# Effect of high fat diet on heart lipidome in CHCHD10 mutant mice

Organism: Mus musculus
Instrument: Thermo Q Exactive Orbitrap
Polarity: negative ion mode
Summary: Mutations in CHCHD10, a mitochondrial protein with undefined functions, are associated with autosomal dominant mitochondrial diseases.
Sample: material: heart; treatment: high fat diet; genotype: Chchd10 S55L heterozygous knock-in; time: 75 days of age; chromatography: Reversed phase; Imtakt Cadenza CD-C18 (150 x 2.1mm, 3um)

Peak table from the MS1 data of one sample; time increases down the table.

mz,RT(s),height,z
938.687,1296,2.0e5,1
798.564,1296,2.0e5,1
743.448,1296,1.3e5,1
815.554,1296,1.3e5,1
720.371,1296,9.0e4,-
622.579,1296,8.9e4,-
1026.754,1296,8.3e4,-
830.674,1296,7.3e4,-
879.647,1296,6.6e4,-
1350.165,1296,5.8e4,-
779.425,1296,5.3e4,1
1240.784,1296,5.2e4,-
902.698,1296,5.1e4,-
885.707,1297,3.3e5,1
1218.802,1297,1.8e5,1
805.671,1297,1.0e5,1
763.507,1297,9.8e4,1
623.576,1297,8.2e4,-
930.761,1297,6.6e4,-
956.660,1297,5.2e4,-
1467.983,1297,5.2e4,-
953.697,1297,4.9e4,-
872.640,1298,3.2e5,1
874.701,1298,3.0e5,1
944.773,1298,5.3e4,1
1080.644,1299,1.0e5,1
985.638,1299,1.0e5,1
935.645,1299,1.0e5,1
848.695,1299,1.0e5,-
1011.640,1299,8.4e4,-
834.644,1299,7.6e4,1
973.673,1299,5.3e4,1
995.668,1301,4.8e5,1
1007.733,1301,3.4e5,1
911.662,1301,1.5e5,1
1063.656,1301,1.3e5,1
989.652,1301,1.0e5,1
891.687,1301,9.2e4,1
910.661,1301,7.6e4,-
214.926,1301,5.7e4,-
749.589,1302,4.7e5,1
799.665,1302,4.3e5,1
917.651,1302,2.8e5,1
1012.657,1302,2.3e5,1
943.653,1302,1.6e5,-
1147.781,1302,1.0e5,1
1004.619,1302,8.9e4,1
1029.647,1302,7.9e4,1
758.609,1303,5.1e5,1
782.608,1303,3.1e5,1
934.641,1303,1.5e5,-
1000.772,1303,9.6e4,1
960.643,1303,5.3e4,-
1057.637,1303,5.3e4,1
961.660,1304,2.5e5,1
1002.629,1304,8.0e4,1
826.594,1304,6.5e4,1
914.689,1305,2.9e5,1
1052.771,1305,1.7e5,1
1046.634,1305,8.8e4,1
1463.961,1305,5.3e4,1
872.685,1306,1.7e5,-
810.637,1306,6.4e4,-
710.632,1308,5.5e5,1
700.603,1308,1.9e5,-
1057.750,1308,1.1e5,1
727.622,1309,5.4e5,1
778.619,1309,5.8e4,1
657.581,1310,3.3e5,1
784.624,1310,1.1e5,1
640.590,1311,4.2e5,1
701.606,1313,4.2e5,1
800.620,1313,3.1e5,1
850.635,1313,2.6e5,1
771.641,1313,1.0e5,1
684.616,1314,4.2e5,1
704.622,1314,1.9e5,1
674.587,1314,1.3e5,1
721.612,1314,1.3e5,1
1083.765,1314,9.5e4,1
984.745,1314,9.3e4,1
765.626,1314,5.8e4,-
766.570,1314,5.6e4,1
774.602,1314,5.6e4,1
720.577,1315,2.0e5,1
606.582,1315,1.2e5,1
731.449,1315,6.4e4,1
863.715,1317,5.7e4,-
873.679,1319,5.3e5,1
846.659,1319,3.1e5,1
746.594,1319,2.7e5,1
632.597,1319,1.6e5,1
924.676,1319,1.5e5,1
379.156,1319,7.9e4,-
792.586,1319,6.9e4,-
407.188,1319,6.1e4,-
793.589,1319,5.8e4,-
705.577,1320,2.0e5,1
826.635,1320,1.1e5,1
1219.814,1320,5.9e4,1
